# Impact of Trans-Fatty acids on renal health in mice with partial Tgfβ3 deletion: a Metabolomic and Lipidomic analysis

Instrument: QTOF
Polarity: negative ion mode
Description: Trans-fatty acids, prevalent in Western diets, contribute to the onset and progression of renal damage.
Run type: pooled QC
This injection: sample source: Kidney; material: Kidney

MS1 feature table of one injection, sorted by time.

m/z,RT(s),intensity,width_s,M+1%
1110.177,1096,3.0e3,141,-
1102.143,1096,2.7e3,112,-
1101.147,1096,2.4e3,117,-
872.682,1096,2.3e3,12,68
1081.210,1096,1.3e3,82,-
1087.163,1096,1.2e3,115,-
826.678,1096,1.1e3,13,-
1117.139,1097,3.4e3,121,-
1112.175,1097,2.7e3,107,-
1096.200,1097,2.7e3,139,95
1099.193,1097,1.3e3,96,-
776.428,1098,1.1e3,10,-
474.975,1098,1.0e3,16,-
818.631,1099,1.1e3,58,-
695.593,1099,9.2e2,8,-
777.525,1100,1.4e3,10,-
668.576,1100,1.1e3,5,-
90.905,1100,1.1e3,31,-
1120.136,1100,9.6e2,114,-
1088.160,1101,1.5e3,102,-
1129.167,1101,1.3e3,131,-
1030.110,1101,9.7e2,23,-
142.993,1101,8.9e2,4,-
384.983,1102,2.8e3,203,-
812.465,1103,9.2e2,6,-
826.444,1104,2.2e3,12,36
807.520,1104,1.6e3,13,-
836.473,1104,1.4e3,16,65
816.416,1104,1.4e3,15,66
781.522,1104,1.0e3,14,-
110.982,1105,1.2e3,10,-
1118.137,1106,2.7e3,120,-
745.469,1106,1.0e3,8,-
755.493,1107,3.3e3,12,-
683.594,1107,3.3e3,13,-
620.599,1107,1.7e3,12,-
698.630,1107,1.7e3,14,42
757.494,1107,1.7e3,12,47
225.006,1107,1.1e3,7,-
734.591,1108,2.6e3,12,40
748.539,1108,2.2e3,13,59
385.981,1108,1.6e3,200,-
752.547,1108,1.1e3,8,-
728.640,1108,1.0e3,16,-
1082.214,1109,9.1e2,96,-
294.954,1109,8.9e2,34,-
909.641,1110,2.7e3,24,47
756.495,1110,1.6e3,11,-
110.978,1110,1.1e3,8,-
147.964,1110,9.5e2,42,-
281.986,1111,1.2e3,70,-
681.057,1111,9.1e2,57,-
974.620,1112,2.7e3,16,-
1089.160,1112,1.1e3,110,-
1042.607,1112,9.4e2,9,-
250.145,1112,9.1e2,21,-
838.563,1113,3.4e3,142,-
1002.598,1113,1.3e3,63,-
1122.173,1113,9.7e2,32,-
975.624,1115,1.9e3,18,-
1090.139,1115,9.8e2,51,-
329.029,1115,9.7e2,54,-
1108.110,1116,1.0e3,96,-
338.985,1117,2.6e3,263,-
1106.117,1117,1.5e3,112,-
1105.127,1118,1.3e3,113,-
61.989,1119,1.0e3,63,-
355.029,1120,1.9e3,191,-
459.002,1120,1.2e3,197,-
848.650,1121,1.2e3,61,-
684.592,1122,2.6e3,11,41
646.614,1122,1.8e3,12,48
777.557,1122,1.2e3,12,-
713.593,1122,1.1e3,16,-
810.682,1122,1.1e3,11,-
1115.143,1123,3.8e3,131,-
924.672,1123,1.8e3,13,-
793.542,1123,1.2e3,13,-
695.628,1123,1.1e3,9,-
225.006,1123,8.9e2,11,-
761.610,1124,1.5e3,13,-
1119.137,1126,1.6e3,123,-
105.014,1126,1.1e3,15,-
812.473,1126,9.8e2,10,-
802.445,1127,1.7e3,12,55
792.416,1127,1.3e3,11,-
791.595,1128,1.0e3,9,-
458.001,1129,2.9e3,206,-
265.971,1129,1.2e3,221,-
1061.635,1130,1.6e3,67,-
797.653,1130,1.5e3,59,-
339.988,1130,1.0e3,114,-
861.662,1131,9.5e2,14,-
1024.941,1132,9.5e2,38,-
1052.691,1133,1.1e3,22,76
995.656,1133,1.1e3,51,-
987.631,1134,1.2e3,61,-
1129.623,1134,9.8e2,56,-
668.619,1135,2.0e3,15,43
1169.231,1136,1.1e3,121,-
270.972,1136,1.0e3,30,-
1181.134,1136,9.6e2,116,84
860.637,1137,1.6e3,8,-
1003.602,1137,1.2e3,68,-
1062.639,1137,1.2e3,66,-
1188.164,1138,3.3e3,135,108
1193.156,1138,1.6e3,136,61
958.624,1138,1.2e3,18,56
754.076,1138,1.1e3,203,73
255.010,1139,8.9e2,52,-
859.524,1140,1.3e3,12,-
861.670,1140,1.0e3,13,-
642.960,1141,9.5e2,46,-
860.538,1141,9.0e2,44,-
646.614,1142,3.3e3,13,48
771.481,1143,1.4e3,6,-
773.477,1143,9.9e2,7,-
166.866,1143,9.3e2,13,-
860.635,1144,1.3e3,8,-
685.593,1145,1.5e3,16,-
499.969,1146,9.2e2,20,-
771.492,1147,1.3e3,5,-
92.025,1147,1.1e3,25,-
988.625,1147,1.0e3,71,-
670.591,1149,1.3e3,12,-
697.610,1149,1.2e3,10,-
779.544,1150,1.9e3,9,49
765.623,1150,1.2e3,18,-
90.905,1150,9.7e2,79,-
176.951,1151,9.3e2,62,-
329.029,1151,9.0e2,93,-
769.505,1152,1.5e3,13,48
374.953,1152,1.1e3,11,-
738.661,1155,1.0e3,17,-
258.916,1155,9.0e2,69,-
877.700,1156,3.4e3,41,52
913.662,1156,2.5e3,46,57
981.649,1160,1.1e3,42,-
180.900,1161,1.1e3,75,-
375.951,1162,1.9e3,189,-
131.951,1162,9.7e2,19,-
147.965,1163,8.9e2,29,-
74.992,1164,1.1e3,12,-
920.650,1166,1.1e3,21,60
374.955,1167,1.2e3,215,-
328.956,1169,1.7e3,211,-
1166.134,1170,1.7e3,71,-
596.007,1170,1.0e3,146,-
148.901,1170,1.0e3,68,-
373.954,1172,3.7e3,254,-
1163.178,1172,1.3e3,133,-
1168.130,1172,1.1e3,106,-
449.971,1172,9.1e2,69,-
299.935,1173,1.9e3,194,-
447.975,1173,1.4e3,150,-
235.942,1174,2.1e3,6,-
1160.181,1174,1.7e3,76,-
1180.138,1175,1.1e3,139,-
1092.114,1175,1.1e3,128,-
670.029,1175,1.1e3,104,-
804.461,1178,1.2e3,14,-
1176.162,1179,3.0e3,120,-
1156.231,1179,1.0e3,77,89
266.151,1180,1.0e3,81,-
299.028,1180,1.0e3,32,-
794.432,1181,1.3e3,10,58
92.024,1181,1.1e3,17,-
1175.165,1182,2.5e3,118,-
1167.133,1182,1.4e3,110,-
1155.226,1182,8.9e2,83,-
235.942,1183,2.4e3,22,-
706.635,1184,1.3e3,15,-
146.960,1186,1.1e3,9,-
265.972,1187,9.8e2,32,-
726.661,1187,9.4e2,16,-
128.933,1188,8.9e2,99,-
799.669,1189,1.4e3,53,-
773.497,1189,1.3e3,13,-
871.690,1189,1.2e3,45,-
764.601,1189,9.7e2,7,-
780.577,1190,1.5e3,13,48
762.622,1191,3.2e3,11,48
648.630,1191,2.6e3,12,51
776.571,1191,2.6e3,12,61
176.951,1191,1.2e3,30,-
861.542,1191,1.0e3,13,-
791.557,1191,8.9e2,8,-
115.990,1191,8.9e2,16,-
862.699,1193,2.1e3,47,-
1165.134,1193,1.1e3,17,-
219.968,1193,1.1e3,142,-
849.662,1194,1.3e3,40,-
1170.218,1195,2.0e3,119,-
163.924,1195,9.1e2,83,-
990.642,1197,1.0e3,44,-
1161.182,1198,1.4e3,116,115
1184.194,1199,2.2e3,111,101
996.668,1199,1.9e3,65,41
1165.145,1199,1.1e3,67,-
1177.161,1200,2.2e3,108,97
1004.614,1200,1.1e3,46,-
1064.655,1200,1.1e3,52,-
1105.129,1200,9.3e2,21,-
1171.218,1201,2.0e3,111,92
989.646,1201,1.0e3,38,-
654.981,1201,9.2e2,12,-
1174.167,1202,2.6e3,120,-
1164.154,1202,1.2e3,115,-
160.976,1203,1.0e3,16,-
160.842,1204,1.1e3,15,-
217.862,1204,1.1e3,20,-
1005.618,1205,9.2e2,41,-
176.953,1209,1.4e3,21,-
440.888,1209,8.9e2,73,-
1063.651,1210,1.7e3,55,-
995.664,1212,3.5e3,55,-
1272.207,1212,3.2e3,14,118
74.991,1212,1.2e3,41,-
1264.177,1213,3.6e3,14,86
1262.183,1213,2.7e3,20,100
697.654,1213,1.2e3,11,-
1254.160,1213,9.4e2,83,-
176.951,1219,1.3e3,20,-
211.917,1219,1.1e3,11,-
160.985,1220,1.6e3,22,-
219.967,1220,1.0e3,23,-
1080.723,1221,1.0e3,14,-
499.969,1221,9.0e2,30,-
176.954,1223,1.2e3,23,-
918.669,1224,2.7e3,18,57
740.677,1224,1.4e3,23,-
1047.937,1224,9.0e2,170,-
521.991,1225,9.4e2,188,-
674.955,1226,9.3e2,9,-
572.962,1226,9.2e2,39,-
310.963,1229,1.0e3,115,-
254.935,1230,1.9e3,290,-
708.650,1230,1.3e3,13,-
365.888,1233,9.2e2,39,-
94.995,1234,1.2e3,14,-
294.991,1236,2.1e3,331,-
199.900,1237,1.2e3,32,-
522.971,1237,9.3e2,22,-
74.991,1238,1.2e3,10,-
148.901,1242,1.0e3,29,-
219.967,1244,1.1e3,15,-
572.960,1244,1.0e3,17,-
160.842,1244,9.7e2,29,-
538.971,1245,9.0e2,9,-
1245.235,1246,1.4e3,122,-
876.951,1246,9.6e2,47,-
499.969,1247,1.1e3,23,-
142.896,1248,9.7e2,32,-
1252.174,1249,1.5e3,98,-
258.916,1249,1.2e3,58,-
104.956,1249,9.6e2,34,-
160.977,1250,1.8e3,38,-
162.839,1251,1.1e3,30,-
784.704,1251,9.6e2,14,-
176.954,1252,1.1e3,6,-
250.145,1253,1.1e3,151,-
180.899,1253,1.1e3,25,-
94.995,1253,9.1e2,11,-
754.694,1253,9.0e2,12,-
365.889,1254,1.0e3,32,-
722.667,1256,1.6e3,16,63
116.986,1256,1.3e3,61,-
404.977,1257,9.6e2,17,-
129.937,1258,1.1e3,127,-
160.989,1259,1.9e3,47,-
1236.198,1259,1.3e3,70,-
330.896,1260,1.1e3,86,-
270.978,1260,9.6e2,23,-
204.956,1260,9.6e2,23,-
180.913,1261,1.1e3,39,-
199.900,1261,1.0e3,25,-
1248.187,1263,1.6e3,98,-
1238.173,1263,1.2e3,91,-
86.954,1263,9.7e2,16,-
1260.211,1265,1.4e3,118,83
1246.229,1265,1.3e3,115,-
140.900,1265,1.1e3,145,-
1253.169,1265,1.1e3,114,-
1242.150,1265,8.9e2,60,-
265.971,1265,8.9e2,26,-
147.963,1268,1.4e3,228,-
1024.947,1268,9.3e2,31,-
134.988,1269,1.2e3,64,-
204.941,1269,9.8e2,43,-
1250.181,1270,2.2e3,103,-
146.961,1270,1.9e3,50,-
163.925,1270,1.0e3,17,-
324.884,1270,9.2e2,16,-
90.905,1271,1.0e3,63,-
160.842,1271,9.6e2,65,-
374.986,1271,8.9e2,36,-
1247.227,1272,8.9e2,58,-
117.000,1273,1.8e3,58,-
1244.235,1274,1.2e3,91,-
1237.197,1274,1.1e3,96,-
258.981,1274,1.0e3,59,-
1251.180,1275,1.8e3,81,-
1249.184,1275,1.8e3,78,-
1258.212,1275,1.5e3,80,97
1240.154,1275,1.2e3,74,88
248.906,1275,9.6e2,23,-
522.968,1275,9.6e2,53,-
538.973,1275,9.6e2,7,-
1239.165,1275,9.5e2,64,-
160.977,1276,1.7e3,15,-
1234.199,1276,1.1e3,78,88
1337.199,1277,2.2e3,10,120
262.859,1277,1.2e3,113,-
1346.226,1278,2.1e3,9,112
297.901,1278,1.0e3,35,-
1328.173,1279,9.2e2,7,-
1334.232,1279,9.2e2,10,-
1336.201,1280,1.7e3,12,-
1350.224,1280,1.2e3,9,-
150.009,1281,1.0e3,14,-
588.966,1281,9.5e2,11,-
275.905,1282,9.4e2,95,-
188.945,1283,9.4e2,9,-
768.708,1285,1.5e3,20,56
209.927,1285,1.1e3,74,-
173.871,1285,9.1e2,37,-
398.884,1285,9.0e2,36,-
160.985,1287,1.9e3,7,-
118.980,1287,9.2e2,32,-
270.979,1289,1.1e3,55,-
306.918,1289,1.0e3,77,-
1024.941,1291,1.1e3,78,-
644.850,1293,9.3e2,53,-
219.967,1293,9.1e2,6,-
180.914,1294,1.2e3,23,-
143.937,1294,9.1e2,9,-
365.889,1295,1.1e3,93,-
90.904,1295,9.1e2,23,-
1047.938,1295,9.1e2,46,-
104.956,1296,1.1e3,7,-
204.956,1296,1.1e3,69,-
488.829,1297,9.7e2,12,-
174.878,1297,9.6e2,5,-
328.902,1297,9.5e2,34,-
406.862,1298,1.1e3,103,-
144.959,1298,9.5e2,23,-
173.871,1299,1.3e3,168,-
188.948,1299,1.1e3,27,-
250.145,1300,9.8e2,10,-
374.982,1300,9.3e2,8,-
443.830,1300,9.2e2,44,-
293.987,1302,1.3e3,310,-
145.896,1302,9.5e2,22,-
116.986,1303,1.4e3,38,-
165.978,1304,8.9e2,6,-
398.884,1306,9.2e2,22,-
160.989,1307,2.1e3,24,-
742.956,1307,1.1e3,107,-
374.955,1307,9.0e2,42,-
174.997,1310,8.9e2,32,-
258.981,1311,1.2e3,40,-
337.205,1311,8.9e2,16,-
456.862,1315,9.2e2,39,-
450.980,1316,9.6e2,17,-
310.962,1316,9.6e2,15,-
374.986,1317,1.0e3,15,-
144.942,1317,9.9e2,14,-
374.981,1318,9.3e2,11,-
86.977,1320,1.4e3,132,-
180.973,1321,3.7e3,19,-
174.878,1321,9.8e2,9,-
180.900,1322,1.2e3,24,-
1322.207,1324,1.0e3,70,-
209.927,1325,1.2e3,49,-
178.992,1325,1.1e3,20,-
1325.199,1325,1.1e3,87,-
145.895,1327,9.5e2,11,-
90.905,1328,9.6e2,25,-
181.992,1328,9.0e2,12,-
540.975,1329,9.0e2,9,-
1319.252,1329,8.9e2,30,-
170.988,1330,1.6e3,103,-
289.937,1330,1.1e3,73,-
202.938,1331,1.1e3,50,-
116.999,1333,2.0e3,55,-
666.838,1333,9.4e2,65,-
328.903,1333,9.0e2,19,-
532.017,1335,1.0e3,18,-
148.901,1335,1.0e3,65,-
1410.222,1335,9.6e2,7,124
1412.215,1336,1.8e3,7,65
1420.244,1336,1.2e3,10,117
180.900,1336,1.0e3,12,-
104.996,1337,1.4e3,61,-
94.995,1338,1.3e3,118,-
270.980,1339,1.3e3,13,-
410.987,1339,1.3e3,85,-
1326.194,1339,9.9e2,64,82
144.943,1340,1.0e3,18,-
1318.249,1340,9.0e2,13,-
